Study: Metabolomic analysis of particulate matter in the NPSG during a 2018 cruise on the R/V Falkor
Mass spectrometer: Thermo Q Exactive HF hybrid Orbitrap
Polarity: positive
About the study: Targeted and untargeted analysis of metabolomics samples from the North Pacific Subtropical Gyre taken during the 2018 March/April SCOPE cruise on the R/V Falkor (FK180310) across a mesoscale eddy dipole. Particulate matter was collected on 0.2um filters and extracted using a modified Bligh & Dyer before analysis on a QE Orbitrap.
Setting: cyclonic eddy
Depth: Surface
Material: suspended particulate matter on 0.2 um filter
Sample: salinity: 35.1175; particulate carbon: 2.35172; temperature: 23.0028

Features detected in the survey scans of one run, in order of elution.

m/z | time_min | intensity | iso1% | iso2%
130.047 | 9.82 | 1.3e5 | - | -
437.997 | 9.82 | 8.6e4 | - | -
257.102 | 9.82 | 5.2e4 | - | -
275.071 | 9.84 | 2.5e5 | - | -
201.039 | 9.84 | 1.6e5 | - | -
121.065 | 9.84 | 8.1e4 | - | -
226.107 | 9.84 | 5.7e4 | - | -
239.985 | 9.84 | 5.0e4 | - | -
152.036 | 9.84 | 4.5e4 | - | -
183.113 | 9.84 | 4.3e4 | - | -
146.092 | 9.85 | 2.1e5 | - | -
124.038 | 9.85 | 1.6e5 | - | -
140.004 | 9.85 | 1.6e5 | - | -
185.081 | 9.85 | 1.4e5 | - | -
220.118 | 9.85 | 1.3e5 | - | -
212.128 | 9.85 | 1.2e5 | - | -
143.011 | 9.85 | 1.2e5 | - | -
258.134 | 9.85 | 8.0e4 | - | -
120.066 | 9.85 | 7.0e4 | - | -
418.243 | 9.85 | 6.9e4 | - | -
242.139 | 9.85 | 6.8e4 | - | -
189.076 | 9.85 | 5.9e4 | - | -
203.091 | 9.85 | 5.4e4 | - | -
137.060 | 9.85 | 5.0e4 | - | -
147.984 | 9.85 | 4.6e4 | - | -
100.113 | 9.85 | 4.1e4 | - | -
192.069 | 9.87 | 1.2e5 | - | -
140.067 | 9.87 | 6.1e4 | - | -
173.992 | 9.87 | 5.8e4 | - | -
183.138 | 9.87 | 5.2e4 | - | -
334.222 | 9.87 | 5.0e4 | - | -
328.978 | 9.87 | 4.7e4 | - | -
287.149 | 9.87 | 4.5e4 | - | -
240.123 | 9.87 | 4.4e4 | - | -
190.956 | 9.87 | 4.0e4 | - | -
140.047 | 9.87 | 3.9e4 | - | -
360.238 | 9.87 | 3.8e4 | - | -
143.055 | 9.90 | 4.0e4 | - | -
112.051 | 9.90 | 3.7e4 | - | -
95.050 | 9.91 | 8.4e4 | - | -
172.116 | 9.91 | 5.5e4 | - | -
297.170 | 9.91 | 4.9e4 | - | -
315.180 | 9.91 | 4.9e4 | - | -
414.989 | 9.91 | 4.4e4 | - | -
240.998 | 9.93 | 1.0e5 | - | -
228.123 | 9.93 | 8.7e4 | - | -
215.092 | 9.93 | 8.7e4 | - | -
271.008 | 9.93 | 7.8e4 | - | -
229.107 | 9.93 | 6.3e4 | - | -
295.190 | 9.93 | 5.0e4 | - | -
142.002 | 9.93 | 4.5e4 | - | -
149.060 | 9.93 | 4.4e4 | - | -
113.096 | 9.93 | 4.1e4 | - | -
202.107 | 9.94 | 1.6e5 | - | -
106.087 | 9.94 | 1.2e5 | - | -
171.076 | 9.94 | 1.1e5 | - | -
148.106 | 9.94 | 1.0e5 | - | -
210.072 | 9.94 | 9.8e4 | - | -
85.065 | 9.94 | 6.3e4 | - | -
75.100 | 9.94 | 5.2e4 | - | -
290.160 | 9.96 | 2.3e5 | - | -
291.069 | 9.96 | 2.2e5 | - | -
269.087 | 9.96 | 6.7e4 | - | -
218.102 | 9.96 | 5.6e4 | - | -
261.133 | 9.96 | 4.5e4 | - | -
348.060 | 9.96 | 3.8e4 | - | -
86.072 | 9.97 | 4.4e4 | - | -
478.053 | 9.99 | 6.7e4 | - | -
226.107 | 9.99 | 5.8e4 | - | -
271.190 | 9.99 | 4.6e4 | - | -
422.238 | 9.99 | 4.2e4 | - | -
154.086 | 10.02 | 1.0e5 | - | -
97.040 | 10.02 | 5.2e4 | - | -
251.164 | 10.02 | 4.6e4 | - | -
140.107 | 10.02 | 4.4e4 | - | -
434.238 | 10.02 | 3.9e4 | - | -
125.060 | 10.04 | 2.0e5 | - | -
380.228 | 10.04 | 1.5e5 | - | -
131.118 | 10.04 | 1.5e5 | - | -
378.212 | 10.04 | 1.4e5 | - | -
153.055 | 10.04 | 1.3e5 | - | -
85.029 | 10.04 | 1.1e5 | - | -
184.170 | 10.04 | 1.1e5 | - | -
271.154 | 10.04 | 1.0e5 | - | -
285.030 | 10.04 | 8.3e4 | - | -
224.128 | 10.04 | 6.8e4 | - | -
246.134 | 10.04 | 6.6e4 | - | -
410.238 | 10.04 | 6.5e4 | - | -
378.249 | 10.04 | 4.4e4 | - | -
448.254 | 10.04 | 4.1e4 | - | -
204.123 | 10.05 | 2.7e5 | - | -
282.118 | 10.05 | 2.4e5 | - | -
239.139 | 10.05 | 2.1e5 | - | -
248.149 | 10.05 | 1.9e5 | - | -
377.133 | 10.05 | 1.7e5 | - | -
362.217 | 10.05 | 1.6e5 | - | -
322.186 | 10.05 | 1.6e5 | - | -
392.228 | 10.05 | 1.4e5 | - | -
229.143 | 10.05 | 1.3e5 | - | -
255.159 | 10.05 | 1.1e5 | - | -
149.096 | 10.05 | 9.7e4 | - | -
145.050 | 10.05 | 9.5e4 | - | -
174.113 | 10.05 | 9.5e4 | - | -
153.074 | 10.05 | 9.4e4 | - | -
127.039 | 10.05 | 8.5e4 | - | -
320.170 | 10.05 | 8.2e4 | - | -
168.102 | 10.05 | 8.1e4 | - | -
352.197 | 10.05 | 8.0e4 | - | -
302.160 | 10.05 | 7.8e4 | - | -
97.029 | 10.05 | 7.7e4 | - | -
382.244 | 10.05 | 7.3e4 | - | -
337.153 | 10.05 | 7.0e4 | - | -
266.160 | 10.05 | 6.2e4 | - | -
83.050 | 10.05 | 6.1e4 | - | -
338.217 | 10.05 | 5.8e4 | - | -
183.113 | 10.05 | 5.1e4 | - | -
227.212 | 10.05 | 5.1e4 | - | -
225.123 | 10.05 | 5.1e4 | - | -
325.201 | 10.05 | 4.7e4 | - | -
396.223 | 10.05 | 4.7e4 | - | -
113.096 | 10.05 | 4.4e4 | - | -
189.076 | 10.05 | 4.1e4 | - | -
365.106 | 10.07 | 1.7e5 | - | -
155.070 | 10.07 | 1.5e5 | - | -
376.233 | 10.07 | 1.1e5 | - | -
301.165 | 10.07 | 8.5e4 | - | -
368.228 | 10.07 | 7.9e4 | - | -
408.223 | 10.07 | 7.7e4 | - | -
210.112 | 10.07 | 7.6e4 | - | -
292.139 | 10.07 | 7.2e4 | - | -
310.186 | 10.07 | 6.4e4 | - | -
294.155 | 10.07 | 6.4e4 | - | -
89.042 | 10.07 | 6.1e4 | - | -
311.185 | 10.07 | 5.8e4 | - | -
352.233 | 10.07 | 5.5e4 | - | -
253.180 | 10.07 | 5.5e4 | - | -
244.118 | 10.07 | 4.8e4 | - | -
94.546 | 10.08 | 2.6e5 | - | -
60.058 | 10.08 | 8.6e4 | - | -
138.055 | 10.08 | 7.3e4 | - | -
103.087 | 10.08 | 6.7e4 | - | -
232.118 | 10.08 | 6.1e4 | - | -
100.087 | 10.08 | 6.0e4 | - | -
187.144 | 10.08 | 5.9e4 | - | -
160.097 | 10.08 | 5.8e4 | - | -
325.113 | 10.08 | 5.5e4 | - | -
159.117 | 10.08 | 4.0e4 | - | -
105.070 | 10.10 | 1.2e5 | - | -
264.144 | 10.10 | 1.0e5 | - | -
167.071 | 10.10 | 7.8e4 | - | -
147.117 | 10.10 | 6.9e4 | - | -
374.217 | 10.10 | 5.9e4 | - | -
346.186 | 10.10 | 5.2e4 | - | -
117.102 | 10.10 | 4.7e4 | - | -
390.248 | 10.10 | 4.6e4 | - | -
337.205 | 10.10 | 4.5e4 | - | -
234.134 | 10.11 | 1.7e5 | - | -
377.145 | 10.11 | 1.6e5 | - | -
365.093 | 10.11 | 1.6e5 | - | -
216.123 | 10.11 | 1.4e5 | - | -
146.081 | 10.11 | 1.4e5 | - | -
111.044 | 10.11 | 1.3e5 | - | -
324.202 | 10.11 | 1.2e5 | - | -
371.187 | 10.11 | 1.1e5 | - | -
436.254 | 10.11 | 6.6e4 | - | -
350.181 | 10.11 | 6.2e4 | - | -
151.070 | 10.11 | 5.8e4 | - | -
373.093 | 10.11 | 5.4e4 | - | -
167.143 | 10.11 | 4.6e4 | - | -
424.254 | 10.11 | 4.5e4 | - | -
102.046 | 10.11 | 4.5e4 | - | -
198.149 | 10.13 | 6.4e4 | - | -
228.159 | 10.13 | 6.0e4 | - | -
304.212 | 10.13 | 4.3e4 | - | -
207.138 | 10.14 | 4.7e4 | - | -
271.190 | 10.17 | 3.6e4 | - | -
125.096 | 10.19 | 2.1e5 | - | -
306.191 | 10.19 | 1.8e5 | - | -
320.207 | 10.19 | 1.6e5 | - | -
116.107 | 10.19 | 1.5e5 | - | -
406.243 | 10.19 | 7.1e4 | - | -
390.212 | 10.19 | 6.3e4 | - | -
272.149 | 10.19 | 5.9e4 | - | -
280.176 | 10.19 | 5.4e4 | - | -
287.149 | 10.19 | 4.8e4 | - | -
175.112 | 10.19 | 4.7e4 | - | -
336.202 | 10.20 | 2.7e5 | - | -
292.175 | 10.20 | 1.6e5 | - | -
348.202 | 10.20 | 1.3e5 | - | -
131.070 | 10.20 | 8.5e4 | - | -
274.274 | 10.20 | 8.2e4 | - | -
143.067 | 10.20 | 7.6e4 | - | -
346.222 | 10.20 | 7.2e4 | - | -
450.270 | 10.20 | 5.6e4 | - | -
112.084 | 10.20 | 5.5e4 | - | -
226.107 | 10.20 | 5.3e4 | - | -
247.167 | 10.20 | 4.7e4 | - | -
340.035 | 10.20 | 4.5e4 | - | -
112.051 | 10.20 | 4.5e4 | - | -
278.160 | 10.22 | 2.2e5 | - | -
154.123 | 10.22 | 6.7e4 | - | -
167.154 | 10.22 | 6.0e4 | - | -
251.164 | 10.22 | 5.0e4 | - | -
272.186 | 10.22 | 4.9e4 | - | -
228.131 | 10.22 | 4.6e4 | - | -
240.123 | 10.22 | 4.5e4 | - | -
289.164 | 10.22 | 4.2e4 | - | -
86.061 | 10.23 | 2.3e5 | - | -
165.064 | 10.23 | 1.2e5 | - | -
394.244 | 10.23 | 6.3e4 | - | -
297.170 | 10.23 | 4.8e4 | - | -
273.170 | 10.23 | 4.1e4 | - | -
366.212 | 10.25 | 6.5e4 | - | -
201.123 | 10.25 | 4.1e4 | - | -
87.045 | 10.26 | 1.8e5 | - | -
328.978 | 10.26 | 4.2e4 | - | -
311.185 | 10.28 | 6.4e4 | - | -
183.113 | 10.30 | 4.3e4 | - | -
327.180 | 10.30 | 3.7e4 | - | -
203.091 | 10.31 | 4.4e4 | - | -
192.102 | 10.33 | 6.0e4 | - | -
189.076 | 10.33 | 5.0e4 | - | -
149.133 | 10.33 | 4.6e4 | - | -
259.118 | 10.33 | 4.4e4 | - | -
275.149 | 10.33 | 4.4e4 | - | -
126.041 | 10.34 | 1.6e5 | - | -
232.154 | 10.34 | 7.9e4 | - | -
178.123 | 10.34 | 7.1e4 | - | -
172.097 | 10.34 | 6.5e4 | - | -
290.269 | 10.34 | 5.3e4 | - | -
335.189 | 10.34 | 5.0e4 | - | -
286.165 | 10.34 | 4.6e4 | - | -
191.107 | 10.34 | 4.6e4 | - | -
253.180 | 10.34 | 4.4e4 | - | -
185.154 | 10.34 | 4.4e4 | - | -
142.002 | 10.34 | 3.9e4 | - | -
88.040 | 10.36 | 5.4e4 | - | -
106.066 | 10.36 | 4.4e4 | - | -
186.112 | 10.37 | 9.7e4 | - | -
408.259 | 10.37 | 4.2e4 | - | -
221.154 | 10.37 | 4.1e4 | - | -
268.154 | 10.37 | 4.0e4 | - | -
139.087 | 10.37 | 3.7e4 | - | -
135.048 | 10.37 | 3.6e4 | - | -
118.062 | 10.39 | 1.9e5 | - | -
106.050 | 10.39 | 1.1e5 | - | -
184.105 | 10.40 | 4.6e4 | - | -
157.170 | 10.40 | 4.4e4 | - | -
278.211 | 10.40 | 4.3e4 | - | -
167.143 | 10.40 | 4.1e4 | - | -
148.097 | 10.42 | 4.0e4 | - | -
227.212 | 10.43 | 6.7e4 | - | -
143.055 | 10.43 | 4.1e4 | - | -
180.062 | 10.45 | 2.1e5 | - | -
131.082 | 10.45 | 5.7e4 | - | -
221.088 | 10.45 | 4.9e4 | - | -
152.036 | 10.45 | 4.0e4 | - | -
76.040 | 10.46 | 2.5e5 | - | -
238.052 | 10.46 | 8.7e4 | - | -
140.107 | 10.49 | 4.4e4 | - | -
187.108 | 10.51 | 4.7e4 | - | -
223.987 | 10.51 | 3.9e4 | - | -
259.008 | 10.52 | 5.1e4 | - | -
335.189 | 10.52 | 5.1e4 | - | -
153.127 | 10.52 | 4.5e4 | - | -
183.113 | 10.52 | 4.4e4 | - | -
107.050 | 10.52 | 4.4e4 | - | -
354.939 | 10.52 | 4.0e4 | - | -
105.045 | 10.52 | 3.6e4 | - | -
127.098 | 10.54 | 4.4e4 | - | -
139.087 | 10.54 | 4.3e4 | - | -
117.102 | 10.54 | 3.8e4 | - | -
285.133 | 10.54 | 3.8e4 | - | -
84.081 | 10.54 | 3.5e4 | - | -
210.160 | 10.55 | 9.1e4 | - | -
95.049 | 10.55 | 7.2e4 | - | -
295.191 | 10.55 | 5.1e4 | - | -
157.170 | 10.55 | 4.8e4 | - | -
128.954 | 10.55 | 4.7e4 | - | -
223.097 | 10.55 | 3.8e4 | - | -
348.070 | 10.57 | 1.0e5 | - | -
266.123 | 10.57 | 5.5e4 | - | -
325.201 | 10.57 | 4.9e4 | - | -
240.123 | 10.57 | 4.3e4 | - | -
337.205 | 10.59 | 4.6e4 | - | -
253.965 | 10.59 | 4.6e4 | - | -
128.107 | 10.59 | 4.5e4 | - | -
95.049 | 10.60 | 7.2e4 | - | -
272.186 | 10.60 | 4.3e4 | - | -
96.089 | 10.60 | 3.6e4 | - | -
434.238 | 10.62 | 3.7e4 | - | -
138.027 | 10.63 | 1.3e5 | - | -
60.058 | 10.63 | 8.6e4 | - | -
253.180 | 10.63 | 5.1e4 | - | -
251.164 | 10.63 | 4.8e4 | - | -
283.283 | 10.63 | 3.5e4 | - | -
350.217 | 10.65 | 1.1e5 | - | -
268.154 | 10.65 | 4.9e4 | - | -
111.067 | 10.65 | 4.2e4 | - | -
271.190 | 10.65 | 3.7e4 | - | -
416.051 | 10.66 | 6.8e4 | - | -
354.060 | 10.66 | 5.9e4 | - | -
226.144 | 10.66 | 5.5e4 | - | -
287.149 | 10.66 | 4.5e4 | - | -
172.116 | 10.68 | 5.0e4 | - | -
185.026 | 10.68 | 4.9e4 | - | -
464.992 | 10.68 | 4.8e4 | - | -
154.005 | 10.68 | 4.8e4 | - | -
175.071 | 10.68 | 4.6e4 | - | -
96.958 | 10.68 | 4.1e4 | - | -
84.081 | 10.68 | 3.9e4 | - | -
396.037 | 10.68 | 3.8e4 | - | -
130.967 | 10.69 | 4.8e4 | - | -
337.205 | 10.69 | 3.5e4 | - | -
88.113 | 10.71 | 1.0e5 | - | -
450.270 | 10.71 | 4.3e4 | - | -
159.076 | 10.72 | 1.0e5 | - | -
368.098 | 10.72 | 7.8e4 | - | -
120.973 | 10.72 | 4.5e4 | - | -
192.138 | 10.72 | 3.8e4 | - | -
167.067 | 10.74 | 1.5e5 | - | -
188.128 | 10.74 | 1.5e5 | - | -
176.103 | 10.74 | 1.3e5 | - | -
185.031 | 10.74 | 5.1e4 | - | -
328.978 | 10.74 | 5.0e4 | - | -
126.091 | 10.74 | 4.8e4 | - | -
222.149 | 10.74 | 4.5e4 | - | -
221.117 | 10.74 | 4.5e4 | - | -
275.149 | 10.74 | 4.3e4 | - | -
140.107 | 10.74 | 4.2e4 | - | -
290.269 | 10.74 | 4.2e4 | - | -
140.067 | 10.75 | 5.6e4 | - | -
105.044 | 10.75 | 3.5e4 | - | -
294.155 | 10.77 | 4.7e4 | - | -
228.131 | 10.78 | 4.4e4 | - | -
202.040 | 10.81 | 3.8e4 | - | -
102.055 | 10.83 | 1.7e5 | - | -
411.989 | 10.83 | 9.0e4 | - | -
292.063 | 10.83 | 6.1e4 | - | -
233.038 | 10.83 | 6.1e4 | - | -
164.107 | 10.83 | 3.8e4 | - | -
259.031 | 10.84 | 1.4e5 | - | -
211.056 | 10.84 | 1.3e5 | - | -
230.139 | 10.84 | 1.0e5 | - | -
177.127 | 10.84 | 8.2e4 | - | -
95.050 | 10.84 | 7.7e4 | - | -
227.034 | 10.84 | 5.8e4 | - | -
283.283 | 10.84 | 5.4e4 | - | -
278.211 | 10.84 | 4.5e4 | - | -
159.117 | 10.84 | 4.3e4 | - | -
130.967 | 10.84 | 4.3e4 | - | -
117.102 | 10.84 | 3.5e4 | - | -
252.083 | 10.86 | 1.9e5 | - | -
318.155 | 10.86 | 4.7e4 | - | -
247.167 | 10.86 | 4.3e4 | - | -
285.144 | 10.87 | 1.5e5 | - | -
166.086 | 10.87 | 9.5e4 | - | -
290.269 | 10.87 | 4.7e4 | - | -
113.096 | 10.89 | 5.8e4 | - | -
287.149 | 10.89 | 5.7e4 | - | -
207.138 | 10.89 | 4.5e4 | - | -
85.029 | 10.89 | 4.3e4 | - | -
327.180 | 10.89 | 4.3e4 | - | -
107.050 | 10.89 | 4.2e4 | - | -
184.105 | 10.89 | 4.0e4 | - | -
154.005 | 10.89 | 3.5e4 | - | -
218.102 | 10.92 | 4.4e4 | - | -
60.058 | 10.93 | 7.0e4 | - | -
360.150 | 10.93 | 6.1e4 | - | -
304.212 | 10.93 | 5.0e4 | - | -
206.077 | 10.93 | 4.6e4 | - | -
203.092 | 10.93 | 4.4e4 | - | -
111.067 | 10.93 | 4.2e4 | - | -
200.994 | 10.93 | 3.5e4 | - | -
244.191 | 10.95 | 4.2e4 | - | -
396.037 | 10.95 | 3.5e4 | - | -
346.186 | 10.96 | 3.8e4 | - | -
329.158 | 10.99 | 4.0e4 | - | -
308.207 | 10.99 | 3.6e4 | - | -
418.160 | 11.01 | 1.8e5 | - | -
372.190 | 11.01 | 1.7e5 | - | -
73.065 | 11.01 | 6.9e4 | - | -
335.189 | 11.01 | 4.4e4 | - | -
377.146 | 11.01 | 4.2e4 | - | -
354.939 | 11.01 | 3.8e4 | - | -
183.113 | 11.03 | 4.6e4 | - | -
94.546 | 11.04 | 2.5e5 | - | -
191.107 | 11.04 | 5.0e4 | - | -
337.205 | 11.04 | 4.4e4 | - | -
149.060 | 11.04 | 4.3e4 | - | -
241.004 | 11.04 | 3.9e4 | - | -
233.981 | 11.06 | 7.4e4 | - | -
128.954 | 11.06 | 6.3e4 | - | -
83.050 | 11.06 | 5.9e4 | - | -
271.190 | 11.06 | 4.9e4 | - | -
227.091 | 11.06 | 3.8e4 | - | -
162.076 | 11.06 | 3.8e4 | - | -
448.254 | 11.06 | 3.6e4 | - | -
124.084 | 11.07 | 1.4e5 | - | -
198.113 | 11.07 | 3.9e4 | - | -
